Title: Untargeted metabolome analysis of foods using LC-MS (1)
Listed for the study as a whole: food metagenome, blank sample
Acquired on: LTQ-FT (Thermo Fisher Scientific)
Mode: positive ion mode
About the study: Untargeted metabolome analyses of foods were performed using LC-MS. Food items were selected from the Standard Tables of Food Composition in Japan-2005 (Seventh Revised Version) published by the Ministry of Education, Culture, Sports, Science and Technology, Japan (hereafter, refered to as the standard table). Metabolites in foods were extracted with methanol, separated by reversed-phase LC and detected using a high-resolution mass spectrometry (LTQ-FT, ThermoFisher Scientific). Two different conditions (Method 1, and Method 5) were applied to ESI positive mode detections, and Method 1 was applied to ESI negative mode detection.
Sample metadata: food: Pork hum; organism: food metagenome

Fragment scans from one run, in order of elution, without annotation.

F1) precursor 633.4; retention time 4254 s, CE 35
25-100%	440.5, 480.1, 489.5, 547.6, 602.2, 616.2, 633.7
0-25%	439.3, 444.1, 475.1

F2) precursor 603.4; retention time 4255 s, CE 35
25-100%	439.4
0-25%	421.3, 457.3, 549.5

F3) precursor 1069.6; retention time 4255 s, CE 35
25-100%	838.3
0-25%	661.2, 792.0, 892.5, 1007.5

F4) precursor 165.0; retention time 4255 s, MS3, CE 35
25-100%	129.0, 146.9
0-25%	69.0

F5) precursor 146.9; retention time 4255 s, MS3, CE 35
25-100%	68.8
0-25%	80.7, 82.9, 87.0, 110.8, 128.8

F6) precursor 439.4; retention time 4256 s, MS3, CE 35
25-100%	211.1, 215.2, 241.3, 261.3, 285.4, 421.4
0-25%	243.3, 267.3, 299.4, 391.5, 397.5, 409.4

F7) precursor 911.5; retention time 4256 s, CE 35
25-100%	633.6, 752.5, 779.5, 879.1
0-25%	439.1, 457.2, 666.0, 672.0

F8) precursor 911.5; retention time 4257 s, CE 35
25-100%	543.3
0-25%	730.4, 780.3, 824.1

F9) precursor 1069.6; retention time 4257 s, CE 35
25-100%	701.6, 981.8, 1007.0, 1011.4, 1034.3, 1052.7
0-25%	1019.3

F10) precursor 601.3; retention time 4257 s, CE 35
25-100%	361.0, 470.4, 541.2, 582.7, 583.5
0-25%	243.6, 366.3, 387.5, 427.6, 543.5, 555.6, 565.7, 569.6

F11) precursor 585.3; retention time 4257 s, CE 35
25-100%	402.3, 403.3, 404.3, 566.3
0-25%	280.2, 281.3, 304.2, 305.2, 366.4, 375.3, 510.5, 511.4, 512.4, 522.6, 525.4, 540.5, 548.4, 556.4, 567.5, 568.4, 569.3, 570.3

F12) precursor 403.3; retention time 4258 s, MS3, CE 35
25-100%	344.2, 359.2, 375.3, 385.2, 388.3
0-25%	268.2, 314.4, 331.0, 343.2, 345.3, 357.2, 358.2, 360.2, 361.5, 362.5, 367.3, 373.2, 374.5, 376.4, 386.2, 387.3, 389.2

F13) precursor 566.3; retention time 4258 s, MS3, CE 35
25-100%	287.1, 420.6, 494.0, 507.4, 511.4, 521.1, 537.2, 547.0, 548.5, 549.5, 551.6
0-25%	306.2, 370.4, 398.6, 432.3, 476.3, 490.8, 493.2, 506.6, 523.0, 538.6, 539.6

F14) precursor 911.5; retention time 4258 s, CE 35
25-100%	394.9, 439.4, 553.7, 615.3, 628.7, 765.1, 770.5, 846.3, 866.4, 875.5, 892.5, 893.2
0-25%	438.1, 779.3, 857.2

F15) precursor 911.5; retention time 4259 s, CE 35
25-100%	250.5, 282.0, 291.0, 613.5, 656.6, 666.4, 771.1, 876.3
0-25%	894.4

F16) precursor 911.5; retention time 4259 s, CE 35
25-100%	410.0, 746.0

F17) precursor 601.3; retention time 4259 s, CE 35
25-100%	458.2, 582.4, 583.4
0-25%	205.2, 228.4, 249.1, 358.3, 386.4, 387.2, 432.4, 450.3, 465.1, 477.3, 488.3, 492.9, 498.5, 502.9, 520.9, 558.4, 565.5, 566.4, 573.0

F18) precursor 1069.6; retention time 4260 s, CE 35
25-100%	419.5, 633.2, 964.7, 1069.8
0-25%	701.8

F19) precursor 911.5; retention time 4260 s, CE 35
25-100%	357.8, 382.7, 409.4, 583.2, 596.9, 632.9, 720.4, 721.8
0-25%	756.4, 779.5, 812.3

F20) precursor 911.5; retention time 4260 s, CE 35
25-100%	412.3, 512.8, 732.6, 851.8, 854.1, 876.3
0-25%	358.6, 710.7, 877.6

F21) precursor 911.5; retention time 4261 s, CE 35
25-100%	311.8, 749.1, 800.2, 869.4, 874.0, 877.7, 895.5
0-25%	639.4, 714.8

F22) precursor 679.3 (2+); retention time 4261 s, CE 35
25-100%	176.3, 269.2, 401.5, 521.8, 606.2, 619.4, 634.4, 635.6, 657.5, 660.4, 661.6, 746.6, 860.1, 873.4, 912.6, 925.5, 964.9, 1049.3, 1061.0, 1068.9
0-25%	351.2, 441.1

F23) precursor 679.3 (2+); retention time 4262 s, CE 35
25-100%	419.3, 428.3, 515.7, 606.0, 633.5, 661.1, 662.0, 1049.4, 1069.2
0-25%	507.9, 516.5, 619.8, 626.8, 648.9, 662.8, 705.5, 724.9, 785.9, 873.3, 923.4, 924.2, 1193.6

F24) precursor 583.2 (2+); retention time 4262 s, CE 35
25-100%	402.3, 565.4
0-25%	280.3, 304.2, 356.2, 366.3, 374.2, 403.3, 404.4, 510.3, 511.4, 521.4, 522.4, 524.4, 539.4, 547.3, 554.8, 555.4, 566.3, 567.4, 568.5, 569.3

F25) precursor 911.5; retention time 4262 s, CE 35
25-100%	317.8, 349.0, 539.5

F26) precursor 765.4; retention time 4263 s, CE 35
25-100%	315.1, 438.2, 439.6, 468.6, 481.1, 568.0, 597.5
0-25%	366.9, 496.7, 747.2

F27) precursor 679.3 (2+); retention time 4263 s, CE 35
25-100%	228.4, 313.1, 403.0, 433.3, 478.4, 516.0, 517.4, 548.9, 566.8, 581.5, 605.4, 620.5, 636.5, 642.0, 660.7, 661.7, 805.2, 906.7, 1049.4, 1069.3, 1175.5
0-25%	1339.8

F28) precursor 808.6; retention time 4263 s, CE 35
25-100%	650.4, 690.4, 772.6, 790.6
0-25%	417.9, 448.8, 501.6, 518.5, 577.3, 603.5, 626.3, 651.0, 674.0, 691.0, 704.5, 754.4, 764.4, 771.3, 786.6, 790.0

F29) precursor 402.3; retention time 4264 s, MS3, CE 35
25-100%	343.3, 358.3, 374.3, 387.2
0-25%	183.2, 267.3, 311.4, 331.2, 342.2, 344.3, 356.1, 357.5, 359.3, 360.2, 366.2, 372.3, 373.2, 375.3, 384.3, 385.4, 388.3, 402.4

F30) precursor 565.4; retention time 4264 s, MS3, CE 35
25-100%	341.4, 492.3, 505.3, 506.5, 547.4, 548.5, 550.2
0-25%	286.1, 384.4, 385.3, 403.5, 437.5, 443.6, 474.9, 491.3, 493.4, 507.3, 519.4, 521.6, 522.4, 537.2, 551.4

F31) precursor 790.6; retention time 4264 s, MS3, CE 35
25-100%	222.6, 306.7, 650.7, 651.5, 772.5
0-25%	690.3

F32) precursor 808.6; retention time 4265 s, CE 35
25-100%	650.5, 690.5, 772.7, 790.4
0-25%	422.2, 496.2, 548.7, 754.6, 791.1

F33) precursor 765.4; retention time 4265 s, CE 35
25-100%	381.4, 505.3, 535.1, 550.4, 615.4, 645.8, 718.8, 747.2
0-25%	439.6, 591.6, 637.4, 676.5, 706.1

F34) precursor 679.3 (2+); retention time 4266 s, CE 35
25-100%	281.1, 467.7, 660.8, 661.5, 852.5, 923.0
0-25%	528.9, 647.2, 1340.8

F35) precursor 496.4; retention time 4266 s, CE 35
25-100%	437.1, 475.6, 478.3
0-25%	184.2, 212.7, 335.4, 435.0, 447.4, 479.3, 488.0, 492.5

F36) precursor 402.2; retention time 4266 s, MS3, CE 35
25-100%	343.3, 374.3, 384.2, 387.2
0-25%	267.2, 328.3, 330.2, 332.4, 342.5, 344.3, 356.3, 357.5, 358.3, 359.2, 360.3, 366.2, 372.1, 373.3, 375.1, 385.3, 388.2, 402.4

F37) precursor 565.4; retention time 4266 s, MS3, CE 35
25-100%	341.4, 492.5, 506.4, 521.3, 547.4, 548.4, 550.5
0-25%	236.1, 286.2, 419.6, 443.3, 493.3, 505.3, 507.3, 510.3, 520.4, 529.4, 535.3, 537.5, 538.4, 549.7, 551.4

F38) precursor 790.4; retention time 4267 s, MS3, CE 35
25-100%	518.6, 772.6
0-25%	469.9, 552.8, 650.6, 653.0, 690.0, 690.8

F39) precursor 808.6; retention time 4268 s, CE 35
25-100%	650.5, 690.5, 772.6, 790.5
0-25%	297.5, 496.8, 528.5, 710.6, 754.6, 776.3, 789.9, 791.2

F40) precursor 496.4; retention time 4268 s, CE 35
25-100%	184.2, 355.3, 436.3, 439.3, 475.6
0-25%	380.5, 440.0, 478.5, 479.2

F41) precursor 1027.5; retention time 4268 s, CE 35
25-100%	689.1, 963.0, 991.7
0-25%	480.4

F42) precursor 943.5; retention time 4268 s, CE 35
25-100%	361.2, 425.5, 527.2, 543.2, 696.6, 789.2, 796.9, 896.7, 907.1
0-25%	418.3, 466.6, 663.4, 805.9, 827.3, 845.8, 866.1

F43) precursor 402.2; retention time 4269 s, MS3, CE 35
25-100%	343.2, 344.2, 358.3, 366.2, 373.8, 374.5, 384.3, 387.3
0-25%	210.3, 237.0, 269.1, 300.5, 342.1, 347.2, 357.3, 359.2, 360.3, 372.8, 375.2, 385.3, 388.4, 402.4

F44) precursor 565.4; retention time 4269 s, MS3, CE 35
25-100%	341.4, 492.5, 506.3, 547.5, 550.5
0-25%	215.4, 360.1, 384.3, 465.4, 478.5, 491.4, 494.5, 504.5, 510.1, 520.5, 521.4, 523.2, 523.8, 537.0, 538.4, 548.4, 551.6

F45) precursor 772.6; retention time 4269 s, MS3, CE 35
25-100%	220.8, 418.8, 479.2

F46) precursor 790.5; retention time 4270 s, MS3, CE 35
25-100%	772.1, 772.7
0-25%	382.4, 755.1

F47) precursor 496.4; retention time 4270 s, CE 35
25-100%	475.3, 478.3
0-25%	168.0, 184.0, 189.3, 357.2, 365.4, 368.2, 371.3, 406.7, 417.4, 422.3, 435.5, 450.4, 457.7, 479.4, 489.8

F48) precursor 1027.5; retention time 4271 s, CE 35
25-100%	365.2, 749.2, 828.3, 883.6, 1009.6

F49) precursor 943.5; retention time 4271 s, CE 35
25-100%	431.1, 502.2, 585.4, 617.1, 925.5
0-25%	665.4

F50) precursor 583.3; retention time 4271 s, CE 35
25-100%	402.3, 403.4, 565.4
0-25%	280.3, 304.2, 341.4, 342.3, 356.4, 366.2, 374.4, 384.3, 404.3, 510.2, 511.4, 521.2, 523.3, 539.4, 547.5, 555.4, 556.5, 566.4, 568.4

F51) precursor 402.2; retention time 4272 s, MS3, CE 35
25-100%	374.2, 387.3
0-25%	268.2, 269.0, 301.2, 305.5, 307.3, 342.3, 343.3, 344.3, 356.4, 357.2, 358.4, 360.2, 366.3, 367.3, 372.3, 375.3, 384.2, 385.4, 388.2, 402.5

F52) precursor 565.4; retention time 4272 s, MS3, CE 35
25-100%	341.3, 547.4, 548.3
0-25%	286.1, 342.4, 358.3, 370.2, 385.2, 386.3, 387.5, 431.3, 434.5, 450.7, 487.7, 492.6, 505.2, 506.4, 510.1, 520.0, 521.3, 523.3, 550.3

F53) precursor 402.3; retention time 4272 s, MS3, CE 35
25-100%	343.3, 358.3, 374.3, 387.2
0-25%	306.3, 328.2, 329.3, 330.2, 342.4, 344.3, 346.3, 356.2, 357.2, 359.3, 360.2, 366.3, 372.3, 373.7, 375.2, 384.4, 385.2, 388.2

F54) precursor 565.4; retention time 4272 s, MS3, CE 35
25-100%	341.4
0-25%	281.3, 286.3, 325.2, 343.3, 366.3, 402.2, 403.0, 430.6, 434.0, 450.3, 461.5, 487.7, 490.5, 521.0, 521.9, 523.4, 537.1, 547.3, 548.3, 550.5, 551.7

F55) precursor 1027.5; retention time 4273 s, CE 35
25-100%	710.3, 748.9, 865.5, 969.1, 973.2, 1009.2
0-25%	530.2, 824.1, 927.8

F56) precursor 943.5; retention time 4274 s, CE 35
25-100%	699.5, 797.5, 820.3, 925.6
0-25%	599.0, 848.9, 906.2

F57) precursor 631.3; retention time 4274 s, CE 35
25-100%	581.4, 599.3, 612.8
0-25%	241.3, 267.1, 299.3, 304.4, 432.3, 468.3, 478.5, 480.4, 553.8, 554.4, 556.1, 564.4, 569.4, 583.3, 598.3, 600.9, 613.6, 614.3, 621.7

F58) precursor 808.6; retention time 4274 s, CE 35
25-100%	650.5, 690.4, 772.5, 773.5, 790.5, 791.6
0-25%	239.0, 309.1, 476.7, 477.4, 502.5, 507.8, 583.4, 651.4, 656.3, 691.6, 750.6, 755.6

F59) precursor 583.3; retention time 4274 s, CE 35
25-100%	402.3, 403.4, 565.4
0-25%	280.3, 297.3, 304.3, 341.2, 342.2, 374.3, 404.4, 510.5, 511.5, 521.3, 523.5, 539.5, 540.4, 547.3, 555.4, 556.5, 566.4, 567.3, 568.4

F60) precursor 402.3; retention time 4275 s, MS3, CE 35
25-100%	342.1, 343.2, 344.4, 372.2, 374.4, 384.3, 385.1, 387.3
0-25%	201.8, 267.0, 270.1, 357.4, 358.4, 366.3, 373.2, 375.4, 386.3, 388.2

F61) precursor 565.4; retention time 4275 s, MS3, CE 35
25-100%	341.4, 521.6, 548.4, 550.2
0-25%	279.0, 286.4, 321.5, 334.5, 356.4, 419.1, 420.6, 430.1, 433.3, 477.3, 492.4, 505.3, 510.3, 522.9, 537.5, 538.5, 547.4, 563.2

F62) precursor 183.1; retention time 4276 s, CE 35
25-100%	146.9, 164.9
0-25%	68.9, 110.9, 129.0

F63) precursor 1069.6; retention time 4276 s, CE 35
25-100%	292.1, 333.5, 871.6, 952.3, 987.1
0-25%	282.4, 428.1, 1034.0
